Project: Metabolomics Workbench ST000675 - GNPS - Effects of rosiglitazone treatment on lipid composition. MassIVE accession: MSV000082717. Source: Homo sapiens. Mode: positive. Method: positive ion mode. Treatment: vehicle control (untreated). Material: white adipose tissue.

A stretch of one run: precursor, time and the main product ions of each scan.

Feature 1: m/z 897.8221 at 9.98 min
600.5073[100]
880.7482[90]
599.5046[65]
602.5234[46]
598.4931[46]
601.5215[25]
597.4896[24]
862.7393[10]
576.5089[8]
575.5052[5]
626.5242[5]
263.2379[4]
261.2229[4]
624.5098[4]
337.2760[3]

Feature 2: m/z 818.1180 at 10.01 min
573.4794[100]
518.5334[88]
523.4842[55]
521.4415[50]
545.4606[40]
519.4458[39]
547.4727[34]
521.4588[32]
801.6841[27]
800.6574[27]
575.5107[26]
548.4777[23]
522.4707[17]
545.4343[11]
544.5348[11]
601.5259[6]
572.4724[6]

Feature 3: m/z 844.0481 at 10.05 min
599.5057[100]
571.4730[86]
544.5464[70]
545.4546[62]
571.4500[40]
547.4899[39]
576.5125[32]
573.5013[32]
826.6854[29]
547.4609[23]
233.1906[20]
827.6831[19]
826.7170[19]
603.5094[16]
597.4811[16]
549.4930[16]
313.2803[12]
827.7176[10]
159.1181[8]
521.4455[8]
261.2210[5]

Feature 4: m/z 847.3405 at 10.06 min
549.4883[100]
575.5037[78]
573.4883[73]
547.4725[63]
601.5195[44]
829.7276[14]
550.4907[11]
576.5076[11]
574.4910[10]
548.4766[8]
602.5226[6]
603.5351[5]
263.2374[3]

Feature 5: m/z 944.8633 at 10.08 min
944.8552[100]
116.1445[28]
88.1136[12]
599.4999[3]
645.5042[2]
89.1173[2]
927.7371[2]
603.5271[1]
623.4879[1]

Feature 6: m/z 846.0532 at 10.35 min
828.7177[100]
591.5273[76]
574.4985[73]
548.4748[61]
577.5200[50]
602.5313[45]
599.5093[26]
547.4681[24]
565.5117[17]
550.4990[16]
546.4663[16]
575.4884[8]
563.4946[8]
550.4675[8]

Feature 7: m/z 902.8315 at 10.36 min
603.5260[100]
602.5224[84]
605.5407[44]
604.5378[41]
601.5182[26]
885.7795[24]

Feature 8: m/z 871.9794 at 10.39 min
574.4737[100]
597.5004[51]
589.5334[51]
854.7495[41]
600.5004[34]
549.4866[33]
573.4897[17]

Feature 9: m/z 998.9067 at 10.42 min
116.1444[100]
998.9066[68]
88.1115[4]
981.8081[3]

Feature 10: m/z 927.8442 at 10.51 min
628.5349[100]
910.7906[81]
630.5513[62]
627.5327[47]
602.5206[36]
604.5366[30]
629.5483[29]
654.5515[22]
578.5209[21]
601.5170[21]
600.5073[18]
603.5337[17]
577.5162[13]
653.5475[10]
599.5017[9]
892.7803[9]
626.5198[5]
632.5638[4]
605.5415[4]
339.2888[4]

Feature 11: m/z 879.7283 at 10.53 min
579.5261[100]
580.5286[68]
578.5226[60]
605.5423[60]
606.5444[45]
604.5385[35]
577.5167[18]
603.5320[7]
862.7888[4]

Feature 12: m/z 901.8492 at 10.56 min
602.5203[100]
604.5357[66]
601.5170[61]
603.5334[36]
884.7756[30]
600.5048[11]
628.5365[7]
599.5007[5]
578.5204[4]
866.7661[4]
627.5330[3]

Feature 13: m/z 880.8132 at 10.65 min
880.8123[100]
580.5289[33]
579.5257[22]
581.5342[15]
606.5450[14]
605.5403[13]
607.5428[12]
578.5229[11]
604.5385[6]
577.5186[5]
603.5344[4]
863.7932[2]
876.8091[1]

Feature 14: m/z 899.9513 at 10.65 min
882.7574[100]
599.5014[96]
602.5325[83]
601.5264[55]
600.5272[46]
600.4739[37]
600.5047[37]
601.5358[18]

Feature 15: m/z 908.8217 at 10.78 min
608.5599[100]
607.5531[97]
606.5476[81]
609.5651[56]
605.5421[42]
651.5330[39]
625.5197[32]
634.5776[22]
579.5291[19]
604.5423[16]
580.5294[16]
635.5753[16]
633.5737[15]
623.5087[12]
578.5220[11]
581.5314[8]
891.8254[7]
632.5695[5]
603.5555[3]
890.8325[3]

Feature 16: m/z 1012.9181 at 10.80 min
1012.9263[100]
758.7321[19]
605.5374[11]
748.7060[9]
732.7245[8]
102.1265[8]
730.6898[8]
603.5437[6]
100.1146[5]

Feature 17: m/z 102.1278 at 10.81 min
102.1296[100]
60.0475[21]
58.0682[13]
74.0985[11]
60.0839[7]
72.0836[3]
57.0711[1]
58.0883[1]

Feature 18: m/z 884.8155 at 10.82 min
627.5355[100]
599.5054[36]
601.5137[27]
240.2681[6]
537.5255[3]
602.5193[3]

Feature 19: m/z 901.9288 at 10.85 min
602.5208[100]
604.5367[56]
601.5180[52]
603.5337[27]
884.7771[19]
600.5070[4]
628.5357[3]

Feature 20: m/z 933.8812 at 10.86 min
633.5721[100]
634.5762[96]
632.5652[62]
605.5397[50]
604.5337[50]
606.5432[38]
603.5270[31]
631.5582[27]
635.5872[26]
636.5901[21]
916.8298[20]
602.5206[11]
630.5521[8]
607.5563[7]
608.5593[5]
660.5917[4]
659.5876[3]

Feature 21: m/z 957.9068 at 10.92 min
658.5840[100]
660.5988[100]
940.8376[100]
656.5667[49]
659.5944[48]
657.5794[46]
630.5514[44]
600.5049[35]
602.5205[33]
628.5362[28]
632.5673[26]
634.5828[25]
608.5676[25]
629.5455[24]
655.5656[22]
599.5013[21]
601.5179[19]
606.5513[18]
607.5607[16]
922.8236[16]
684.6002[15]
627.5342[15]
604.5363[14]
662.6124[14]
633.5765[13]
631.5645[13]
605.5470[12]
603.5350[8]
661.6115[6]
683.5939[6]
686.6118[4]

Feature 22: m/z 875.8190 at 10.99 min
576.5067[100]
602.5231[96]
578.5212[74]
575.5030[48]
601.5181[42]
577.5196[42]
604.5344[22]
858.7601[17]
603.5403[9]

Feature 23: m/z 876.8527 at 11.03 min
577.5182[100]
603.5341[71]
579.5289[9]
575.5039[7]
859.7743[5]
576.5066[5]
602.5209[4]
578.5232[4]

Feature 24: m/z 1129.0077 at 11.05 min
1129.0089[100]
855.7429[90]
575.5032[45]
601.5192[45]
577.5192[29]
573.4886[28]
829.7292[25]
599.5038[22]
857.7601[21]
549.4892[16]
603.5346[11]
883.7761[9]
551.5038[8]
547.4722[7]
1111.9832[6]
837.7343[4]
831.7434[3]

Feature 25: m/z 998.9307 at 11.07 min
699.6285[100]
701.6441[53]
981.8845[40]
601.5170[40]
603.5333[21]
629.5533[12]
685.6161[11]
671.5928[11]
673.6072[10]
617.5501[9]
599.4965[7]
713.6464[6]
675.6215[6]
615.5329[5]
963.8658[5]
631.5692[5]
725.6469[5]
627.5267[5]
589.5169[4]
700.6290[4]
687.6329[3]
676.6338[3]

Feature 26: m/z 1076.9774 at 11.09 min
1076.9774[100]
523.4714[41]
547.4703[33]
577.5216[28]
551.5021[25]
575.4996[17]
549.4867[11]
803.7115[8]
1059.9248[6]
521.4531[4]
603.5317[4]
820.7366[3]
831.7438[2]
519.4318[2]
313.2741[2]
605.5286[2]
777.6917[2]
579.5308[2]
263.2408[1]

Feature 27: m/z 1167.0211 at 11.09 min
1167.0237[100]
867.7393[20]
869.7573[14]
893.7584[9]
881.7530[8]
601.5146[5]
895.7716[5]
599.5051[4]
589.5178[4]
603.5303[4]
577.5139[4]
879.7487[4]
613.5148[3]
587.5072[3]
585.4885[3]
575.4972[3]
615.5390[2]
1150.0206[2]
597.4794[2]
611.5077[2]
879.7223[1]
591.5298[1]
261.2166[1]
587.4827[1]
907.7811[1]
851.7760[1]
849.7321[1]
573.4857[1]
547.4597[1]
849.7188[1]
605.5468[1]
563.5010[1]
865.7159[1]
851.7365[1]
597.5191[1]
537.4715[1]

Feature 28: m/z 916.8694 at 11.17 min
916.8619[100]
619.6016[88]
617.5847[86]
645.6168[35]
899.8425[28]
643.6014[21]
601.5173[14]
671.6285[11]
589.5536[10]
603.5365[8]
591.5690[7]
629.5494[6]
575.4975[5]
573.4847[4]
631.5636[4]
547.4717[3]
673.6512[3]

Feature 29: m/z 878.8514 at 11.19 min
579.5294[100]
605.5474[88]
577.5183[67]
578.5220[48]
604.5389[28]
591.5638[8]
603.5334[7]
861.7930[6]

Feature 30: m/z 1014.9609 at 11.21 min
715.6512[100]
714.6465[74]
997.8961[40]
717.6604[34]
603.5258[32]
604.5359[31]
713.6403[21]
602.5199[20]
716.6603[19]
605.5400[19]
630.5528[12]
687.6221[11]
631.5571[11]
686.6166[9]
601.5206[8]
689.6395[7]
688.6265[6]
633.5694[6]
979.8972[5]
629.5488[4]
632.5638[4]
996.8897[3]
659.5901[3]
